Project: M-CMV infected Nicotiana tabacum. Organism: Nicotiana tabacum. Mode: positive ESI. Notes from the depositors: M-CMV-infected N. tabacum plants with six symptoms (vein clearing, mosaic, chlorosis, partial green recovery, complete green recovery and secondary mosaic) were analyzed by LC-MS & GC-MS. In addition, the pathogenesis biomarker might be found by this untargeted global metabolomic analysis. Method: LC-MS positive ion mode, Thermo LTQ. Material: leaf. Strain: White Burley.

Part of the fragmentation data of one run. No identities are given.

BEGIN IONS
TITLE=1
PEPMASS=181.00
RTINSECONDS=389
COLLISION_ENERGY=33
132.51 13
133.16 62
134.01 100
134.91 22
149.06 10
161.96 6
163.04 39
END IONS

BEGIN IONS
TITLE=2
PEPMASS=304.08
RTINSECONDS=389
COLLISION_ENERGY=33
199.15 22
286.27 20
286.93 100
END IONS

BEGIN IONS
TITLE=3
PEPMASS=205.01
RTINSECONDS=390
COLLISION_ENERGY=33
168.95 12
170.05 29
185.94 73
187.05 100
187.94 5
END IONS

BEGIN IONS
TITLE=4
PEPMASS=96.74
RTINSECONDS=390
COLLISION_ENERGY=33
68.88 1
96.88 100
END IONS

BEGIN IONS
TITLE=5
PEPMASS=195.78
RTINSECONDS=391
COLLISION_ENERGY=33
163.88 100
END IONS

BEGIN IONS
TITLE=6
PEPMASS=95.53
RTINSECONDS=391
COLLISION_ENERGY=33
94.94 100
96.00 81
END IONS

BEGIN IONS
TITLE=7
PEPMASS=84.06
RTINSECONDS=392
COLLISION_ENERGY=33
55.03 1
83.80 100
END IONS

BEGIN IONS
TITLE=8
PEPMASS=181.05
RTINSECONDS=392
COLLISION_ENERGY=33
132.06 5
133.07 71
134.08 100
135.06 28
148.85 8
162.11 7
163.04 27
164.13 4
END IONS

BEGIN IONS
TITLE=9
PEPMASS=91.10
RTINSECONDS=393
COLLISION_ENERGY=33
61.89 2
72.00 3
90.85 100
END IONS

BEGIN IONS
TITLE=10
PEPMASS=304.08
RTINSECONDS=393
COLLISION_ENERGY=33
199.08 21
286.81 100
END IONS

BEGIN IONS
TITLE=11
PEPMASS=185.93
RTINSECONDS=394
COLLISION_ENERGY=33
109.96 46
138.98 18
149.01 11
153.01 17
153.94 97
157.09 17
167.08 100
168.02 84
169.00 81
171.73 18
END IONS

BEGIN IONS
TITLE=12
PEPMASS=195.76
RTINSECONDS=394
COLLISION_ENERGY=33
163.83 100
181.75 5
END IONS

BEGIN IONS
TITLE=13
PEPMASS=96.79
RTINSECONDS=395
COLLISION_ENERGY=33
68.88 1
96.89 100
END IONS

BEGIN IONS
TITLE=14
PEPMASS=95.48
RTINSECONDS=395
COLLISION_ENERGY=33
66.90 100
END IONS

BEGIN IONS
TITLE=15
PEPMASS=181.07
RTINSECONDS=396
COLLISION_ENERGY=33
132.09 5
133.11 67
134.01 100
135.06 25
149.02 13
162.08 5
163.09 31
END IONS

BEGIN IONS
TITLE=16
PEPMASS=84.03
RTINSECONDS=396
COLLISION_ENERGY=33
83.02 3
83.94 100
END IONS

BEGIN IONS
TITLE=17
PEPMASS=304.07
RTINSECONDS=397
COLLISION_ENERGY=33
199.11 25
286.30 25
286.98 100
END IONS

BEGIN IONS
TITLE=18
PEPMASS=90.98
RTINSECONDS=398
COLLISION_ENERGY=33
61.96 2
91.01 100
END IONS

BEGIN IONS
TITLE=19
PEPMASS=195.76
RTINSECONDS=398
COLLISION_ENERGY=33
163.25 12
163.92 100
181.82 5
END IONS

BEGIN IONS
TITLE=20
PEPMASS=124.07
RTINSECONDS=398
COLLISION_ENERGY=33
67.81 10
106.07 5
106.93 100
123.91 55
END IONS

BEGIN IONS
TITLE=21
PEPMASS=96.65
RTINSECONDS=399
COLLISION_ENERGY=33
54.89 1
68.86 1
96.87 100
END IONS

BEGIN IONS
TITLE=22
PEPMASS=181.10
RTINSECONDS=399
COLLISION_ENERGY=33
132.25 6
133.11 62
134.04 100
135.02 23
148.97 16
162.07 6
163.08 28
END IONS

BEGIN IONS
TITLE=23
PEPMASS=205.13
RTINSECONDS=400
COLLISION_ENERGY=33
149.14 5
169.05 10
170.01 26
186.10 66
187.02 100
187.90 7
END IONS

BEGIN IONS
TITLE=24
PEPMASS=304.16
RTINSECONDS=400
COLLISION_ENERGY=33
199.09 18
286.86 100
END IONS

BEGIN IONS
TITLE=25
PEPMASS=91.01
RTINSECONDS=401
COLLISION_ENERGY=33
61.94 4
90.84 100
END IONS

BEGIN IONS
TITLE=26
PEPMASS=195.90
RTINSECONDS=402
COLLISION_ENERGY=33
163.27 12
163.91 100
END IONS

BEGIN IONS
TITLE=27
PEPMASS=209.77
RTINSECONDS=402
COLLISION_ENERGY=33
164.01 6
177.82 100
191.02 4
193.02 13
195.77 6
END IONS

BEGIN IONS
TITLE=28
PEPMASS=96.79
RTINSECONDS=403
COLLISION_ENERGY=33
54.92 1
67.90 1
68.89 1
78.87 1
96.84 100
END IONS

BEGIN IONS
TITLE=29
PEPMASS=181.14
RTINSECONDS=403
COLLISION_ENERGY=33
133.01 60
133.92 100
134.96 27
148.98 15
162.03 6
162.97 23
164.03 5
END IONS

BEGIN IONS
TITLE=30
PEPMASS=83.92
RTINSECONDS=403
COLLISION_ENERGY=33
83.84 100
END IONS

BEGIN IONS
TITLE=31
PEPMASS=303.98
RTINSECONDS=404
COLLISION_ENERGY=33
199.14 35
286.45 50
287.06 100
END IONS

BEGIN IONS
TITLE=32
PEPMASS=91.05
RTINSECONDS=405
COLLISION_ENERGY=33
61.93 3
72.96 3
91.00 100
END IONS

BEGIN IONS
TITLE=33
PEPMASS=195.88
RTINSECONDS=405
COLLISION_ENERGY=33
163.16 11
163.92 100
181.73 5
END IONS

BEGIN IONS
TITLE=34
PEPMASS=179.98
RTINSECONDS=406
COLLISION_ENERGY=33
132.03 18
133.02 72
134.08 59
135.03 17
146.89 12
148.03 4
151.13 8
160.93 13
162.00 16
163.05 100
END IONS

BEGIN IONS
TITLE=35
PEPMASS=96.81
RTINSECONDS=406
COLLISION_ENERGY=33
54.86 1
68.92 1
78.03 1
78.97 1
96.83 100
END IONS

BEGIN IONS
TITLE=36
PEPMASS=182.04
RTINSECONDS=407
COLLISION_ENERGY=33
132.91 48
133.98 100
135.04 42
136.02 5
148.83 6
162.99 5
164.00 7
END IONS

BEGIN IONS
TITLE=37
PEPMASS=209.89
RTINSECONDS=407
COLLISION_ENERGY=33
163.94 6
177.79 100
193.04 13
195.60 6
END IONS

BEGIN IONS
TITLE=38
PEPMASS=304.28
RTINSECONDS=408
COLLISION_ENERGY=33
199.08 15
286.93 100
END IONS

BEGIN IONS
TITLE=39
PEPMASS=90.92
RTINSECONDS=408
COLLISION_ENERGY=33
72.87 4
90.81 100
END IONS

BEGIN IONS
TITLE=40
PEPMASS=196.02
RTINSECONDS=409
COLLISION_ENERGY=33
162.94 9
163.99 100
181.66 5
END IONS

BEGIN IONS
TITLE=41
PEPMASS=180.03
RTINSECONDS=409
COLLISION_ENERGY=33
132.05 16
133.08 88
134.04 79
135.10 20
146.92 11
150.97 10
160.97 12
162.23 24
163.11 100
180.15 5
END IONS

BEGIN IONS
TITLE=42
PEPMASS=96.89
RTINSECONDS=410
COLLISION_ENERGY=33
67.99 1
69.01 1
78.87 1
96.83 100
END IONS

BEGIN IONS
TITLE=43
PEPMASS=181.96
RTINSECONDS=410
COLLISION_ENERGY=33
132.95 47
133.97 100
135.04 40
136.02 5
148.86 8
163.07 4
164.03 9
END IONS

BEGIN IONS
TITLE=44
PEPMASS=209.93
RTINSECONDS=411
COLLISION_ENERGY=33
163.97 5
177.84 100
192.20 5
192.95 11
195.57 6
END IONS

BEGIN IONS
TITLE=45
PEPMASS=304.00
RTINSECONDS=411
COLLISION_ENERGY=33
199.06 23
286.10 13
286.89 100
END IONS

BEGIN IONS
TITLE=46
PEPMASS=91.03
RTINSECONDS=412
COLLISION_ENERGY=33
72.97 5
73.93 3
90.96 100
END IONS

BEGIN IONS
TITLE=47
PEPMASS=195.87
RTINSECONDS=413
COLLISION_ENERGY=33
162.96 19
163.93 100
177.22 8
178.10 8
181.66 6
END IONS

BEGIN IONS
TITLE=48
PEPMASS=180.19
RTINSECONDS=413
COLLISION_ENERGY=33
132.15 7
133.09 75
134.03 100
135.03 23
160.83 7
162.14 15
162.93 60
END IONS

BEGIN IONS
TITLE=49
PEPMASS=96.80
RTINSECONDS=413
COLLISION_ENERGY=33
69.05 1
77.93 1
78.84 2
96.85 100
END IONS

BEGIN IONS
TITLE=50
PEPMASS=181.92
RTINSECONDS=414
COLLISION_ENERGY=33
132.98 46
133.95 100
134.95 38
136.01 5
148.94 5
163.01 5
163.94 8
END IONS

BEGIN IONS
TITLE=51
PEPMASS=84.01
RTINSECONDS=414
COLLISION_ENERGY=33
83.87 100
END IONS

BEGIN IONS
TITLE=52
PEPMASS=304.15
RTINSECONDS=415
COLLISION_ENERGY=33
199.10 17
285.85 6
286.77 100
END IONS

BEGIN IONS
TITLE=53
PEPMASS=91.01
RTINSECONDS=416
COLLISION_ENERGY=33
61.93 4
72.93 5
90.97 100
END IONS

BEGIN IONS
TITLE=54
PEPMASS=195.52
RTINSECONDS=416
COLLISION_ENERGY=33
88.98 5
134.06 5
135.06 4
148.95 9
162.98 88
164.07 100
167.13 6
177.02 22
177.95 24
178.92 13
END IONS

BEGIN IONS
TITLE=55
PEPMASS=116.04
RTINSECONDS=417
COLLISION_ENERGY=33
83.86 100
96.88 12
115.94 73
END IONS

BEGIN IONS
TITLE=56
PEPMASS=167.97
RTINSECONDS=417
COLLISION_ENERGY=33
83.81 9
121.02 27
121.97 20
123.02 6
134.86 12
138.92 13
139.98 22
148.94 34
149.99 100
151.03 65
END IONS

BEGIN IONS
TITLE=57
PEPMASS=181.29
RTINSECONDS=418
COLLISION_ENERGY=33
133.06 58
134.05 100
135.02 36
148.98 5
162.05 4
163.08 18
164.04 4
END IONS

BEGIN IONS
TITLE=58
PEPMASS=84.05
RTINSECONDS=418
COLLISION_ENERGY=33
82.93 2
83.90 100
END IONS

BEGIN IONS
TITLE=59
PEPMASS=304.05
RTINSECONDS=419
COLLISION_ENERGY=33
199.08 25
286.32 33
286.95 100
END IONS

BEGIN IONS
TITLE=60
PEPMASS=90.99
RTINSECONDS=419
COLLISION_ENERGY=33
72.95 4
90.83 100
END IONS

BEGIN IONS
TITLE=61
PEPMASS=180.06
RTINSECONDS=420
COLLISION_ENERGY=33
132.06 12
133.01 87
134.03 97
135.08 29
146.94 9
151.00 10
160.97 16
162.14 33
163.04 100
180.05 4
END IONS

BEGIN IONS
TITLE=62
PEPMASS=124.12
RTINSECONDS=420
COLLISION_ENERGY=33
67.76 11
106.38 13
107.07 100
123.87 63
END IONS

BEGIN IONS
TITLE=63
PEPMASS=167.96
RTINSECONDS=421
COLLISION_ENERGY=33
83.85 8
120.83 25
122.01 23
123.04 5
135.05 6
138.94 14
140.05 22
149.07 38
149.88 100
151.01 67
END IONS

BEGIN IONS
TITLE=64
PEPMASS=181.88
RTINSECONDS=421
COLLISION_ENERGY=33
132.99 49
134.04 100
135.02 38
135.99 5
163.07 6
163.94 14
END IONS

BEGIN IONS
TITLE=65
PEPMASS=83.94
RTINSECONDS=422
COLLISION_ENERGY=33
82.98 2
83.87 100
END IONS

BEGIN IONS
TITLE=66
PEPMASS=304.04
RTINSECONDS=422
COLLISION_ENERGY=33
199.10 21
286.15 10
286.86 100
END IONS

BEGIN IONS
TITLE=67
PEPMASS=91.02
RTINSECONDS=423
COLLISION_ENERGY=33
61.90 3
72.91 4
90.99 100
END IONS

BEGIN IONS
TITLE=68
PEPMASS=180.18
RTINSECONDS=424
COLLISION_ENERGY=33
132.01 5
133.03 76
133.97 100
135.15 25
150.95 5
161.03 6
162.17 17
163.03 50
END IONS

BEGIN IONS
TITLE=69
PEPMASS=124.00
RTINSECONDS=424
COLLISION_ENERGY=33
67.92 11
106.04 6
106.87 100
123.92 65
END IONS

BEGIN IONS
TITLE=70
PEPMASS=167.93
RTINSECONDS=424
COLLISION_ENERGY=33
83.94 9
120.96 36
121.94 21
122.93 6
134.93 5
139.02 16
140.07 29
148.84 37
149.89 100
150.87 69
END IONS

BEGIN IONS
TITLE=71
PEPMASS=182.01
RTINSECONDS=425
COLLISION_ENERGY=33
132.98 47
134.01 100
134.95 37
135.96 5
163.08 6
163.93 20
END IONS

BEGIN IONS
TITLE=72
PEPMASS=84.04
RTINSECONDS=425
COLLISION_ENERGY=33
83.93 100
END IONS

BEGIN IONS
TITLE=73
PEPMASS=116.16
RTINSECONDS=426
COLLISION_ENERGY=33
83.83 100
96.94 7
115.90 74
END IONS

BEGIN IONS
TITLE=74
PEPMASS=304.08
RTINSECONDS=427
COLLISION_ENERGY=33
199.08 18
286.26 12
286.94 100
END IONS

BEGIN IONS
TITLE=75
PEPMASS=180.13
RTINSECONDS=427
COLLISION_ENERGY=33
132.31 13
133.01 77
133.97 100
135.04 28
151.04 6
160.93 10
161.98 19
162.92 63
END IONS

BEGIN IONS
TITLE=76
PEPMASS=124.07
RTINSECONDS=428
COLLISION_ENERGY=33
67.82 11
106.02 4
107.02 100
123.85 67
END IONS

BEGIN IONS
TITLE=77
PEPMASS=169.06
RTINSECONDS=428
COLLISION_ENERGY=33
121.92 7
123.11 7
139.92 9
141.03 100
149.98 19
151.04 53
151.99 21
END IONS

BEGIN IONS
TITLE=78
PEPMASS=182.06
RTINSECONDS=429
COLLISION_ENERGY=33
132.99 47
134.04 100
135.00 40
135.98 5
163.78 31
165.02 4
END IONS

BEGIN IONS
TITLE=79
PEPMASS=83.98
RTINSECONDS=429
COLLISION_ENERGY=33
82.97 2
83.86 100
END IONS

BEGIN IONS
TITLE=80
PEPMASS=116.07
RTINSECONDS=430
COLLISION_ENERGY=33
83.88 100
86.89 5
96.85 8
115.92 75
END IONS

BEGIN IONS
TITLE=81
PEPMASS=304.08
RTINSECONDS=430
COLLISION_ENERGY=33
199.03 17
286.89 100
END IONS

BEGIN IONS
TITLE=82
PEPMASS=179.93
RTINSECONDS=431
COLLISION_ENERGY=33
131.89 16
133.01 69
134.08 49
134.98 21
147.02 6
151.07 11
152.08 8
160.90 23
161.90 35
163.00 100
END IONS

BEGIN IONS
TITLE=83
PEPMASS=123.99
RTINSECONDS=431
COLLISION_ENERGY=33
67.98 11
106.09 7
106.83 100
123.99 62
END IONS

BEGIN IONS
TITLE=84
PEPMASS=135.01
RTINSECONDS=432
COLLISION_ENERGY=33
88.90 29
106.86 5
115.83 3
116.91 5
117.96 5
135.00 100
END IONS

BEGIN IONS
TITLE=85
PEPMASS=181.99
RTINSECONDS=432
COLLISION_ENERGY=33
133.01 48
134.05 100
135.09 39
136.10 6
163.67 35
END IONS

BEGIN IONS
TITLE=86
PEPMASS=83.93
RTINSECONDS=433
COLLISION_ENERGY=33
83.78 100
END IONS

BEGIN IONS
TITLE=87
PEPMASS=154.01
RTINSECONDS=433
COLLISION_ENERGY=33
106.80 5
125.04 5
134.97 15
135.83 100
137.01 6
153.79 4
END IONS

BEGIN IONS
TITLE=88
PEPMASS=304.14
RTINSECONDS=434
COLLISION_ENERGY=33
199.20 17
286.16 8
286.85 100
END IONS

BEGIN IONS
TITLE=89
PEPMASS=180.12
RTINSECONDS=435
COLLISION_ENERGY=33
132.04 10
132.93 79
133.91 100
135.03 29
151.01 6
160.92 14
161.98 20
162.99 69
END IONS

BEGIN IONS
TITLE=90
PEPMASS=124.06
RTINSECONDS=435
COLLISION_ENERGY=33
67.91 11
106.87 100
123.95 66
END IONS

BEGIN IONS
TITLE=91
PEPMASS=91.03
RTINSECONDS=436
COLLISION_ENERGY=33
73.01 4
90.92 100
END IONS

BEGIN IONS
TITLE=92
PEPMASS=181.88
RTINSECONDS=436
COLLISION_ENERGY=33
133.07 56
134.07 100
135.05 42
136.05 5
163.26 9
163.92 18
END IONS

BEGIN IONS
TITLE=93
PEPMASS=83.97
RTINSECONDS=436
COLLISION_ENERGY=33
83.00 3
83.90 100
END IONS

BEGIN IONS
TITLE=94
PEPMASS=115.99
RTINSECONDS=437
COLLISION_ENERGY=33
83.84 100
96.96 6
115.95 70
END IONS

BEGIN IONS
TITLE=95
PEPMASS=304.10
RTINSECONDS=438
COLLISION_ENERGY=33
199.08 20
285.78 9
286.90 100
END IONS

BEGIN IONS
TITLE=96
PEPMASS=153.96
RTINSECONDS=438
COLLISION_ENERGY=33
125.02 5
134.90 16
135.80 100
136.98 5
END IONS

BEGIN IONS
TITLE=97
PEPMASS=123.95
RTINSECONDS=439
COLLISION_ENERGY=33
67.90 11
106.76 100
123.94 74
END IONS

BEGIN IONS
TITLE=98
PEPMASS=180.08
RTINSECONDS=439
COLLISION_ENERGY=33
131.93 9
132.98 80
134.02 100
135.00 29
151.01 8
160.99 15
161.96 22
163.04 78
END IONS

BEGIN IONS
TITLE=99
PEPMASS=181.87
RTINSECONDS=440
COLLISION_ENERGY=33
133.04 50
134.02 100
135.09 40
136.04 5
163.58 35
END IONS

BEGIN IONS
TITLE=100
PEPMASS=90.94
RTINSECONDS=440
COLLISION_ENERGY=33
61.87 6
72.92 8
90.86 100
END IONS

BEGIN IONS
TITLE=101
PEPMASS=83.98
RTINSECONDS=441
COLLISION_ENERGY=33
83.16 4
83.93 100
END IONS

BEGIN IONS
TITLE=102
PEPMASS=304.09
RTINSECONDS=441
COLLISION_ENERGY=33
199.08 23
286.25 30
286.91 100
END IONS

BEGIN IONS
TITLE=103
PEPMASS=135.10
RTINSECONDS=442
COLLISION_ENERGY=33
88.99 34
106.90 8
107.91 3
115.91 3
117.03 7
117.86 8
134.95 100
END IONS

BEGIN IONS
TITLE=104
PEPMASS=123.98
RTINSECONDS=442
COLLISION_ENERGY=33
67.88 11
106.94 100
123.92 62
END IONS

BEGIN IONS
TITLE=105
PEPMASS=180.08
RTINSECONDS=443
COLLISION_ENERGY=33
131.89 12
133.00 71
133.99 100
134.98 27
151.08 6
152.04 5
160.87 15
161.89 22
162.90 87
END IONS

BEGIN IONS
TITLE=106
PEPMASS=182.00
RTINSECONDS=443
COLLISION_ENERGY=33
133.09 51
134.02 100
134.96 39
136.00 6
163.21 9
163.88 27
164.95 4
END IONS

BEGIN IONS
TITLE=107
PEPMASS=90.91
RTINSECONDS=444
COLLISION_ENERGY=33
61.89 4
72.72 8
90.89 100
END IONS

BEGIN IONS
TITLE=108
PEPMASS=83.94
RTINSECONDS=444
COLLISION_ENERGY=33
82.93 3
83.83 100
END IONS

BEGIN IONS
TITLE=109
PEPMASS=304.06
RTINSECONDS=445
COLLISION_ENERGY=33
199.07 19
286.86 100
END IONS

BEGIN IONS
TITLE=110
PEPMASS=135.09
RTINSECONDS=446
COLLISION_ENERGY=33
88.91 30
106.98 8
107.80 2
115.89 3
116.83 6
117.92 10
134.98 100
END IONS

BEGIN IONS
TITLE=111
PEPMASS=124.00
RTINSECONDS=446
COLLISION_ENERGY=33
67.82 11
105.90 4
106.84 100
123.96 68
END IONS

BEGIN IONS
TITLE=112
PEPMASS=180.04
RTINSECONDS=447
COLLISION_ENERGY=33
131.92 11
133.00 76
133.90 96
134.93 32
150.95 11
152.02 6
160.87 18
161.93 27
163.01 100
180.05 6
END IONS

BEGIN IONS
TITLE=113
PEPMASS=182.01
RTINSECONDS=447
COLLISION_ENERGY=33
133.06 51
134.07 100
135.04 39
136.08 6
163.32 10
163.93 26
END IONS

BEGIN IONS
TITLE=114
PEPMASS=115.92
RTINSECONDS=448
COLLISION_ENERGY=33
83.80 100
86.91 4
96.91 8
115.93 78
END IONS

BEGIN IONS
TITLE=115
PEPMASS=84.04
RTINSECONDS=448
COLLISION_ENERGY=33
83.89 100
END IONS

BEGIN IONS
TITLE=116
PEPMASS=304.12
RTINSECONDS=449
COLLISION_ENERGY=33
199.05 17
286.30 13
287.04 100
END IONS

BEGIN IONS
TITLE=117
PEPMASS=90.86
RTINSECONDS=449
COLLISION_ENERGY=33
61.96 4
72.89 3
90.89 100
END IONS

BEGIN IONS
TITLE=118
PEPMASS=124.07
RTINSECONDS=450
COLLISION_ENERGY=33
67.83 11
106.91 100
123.91 51
END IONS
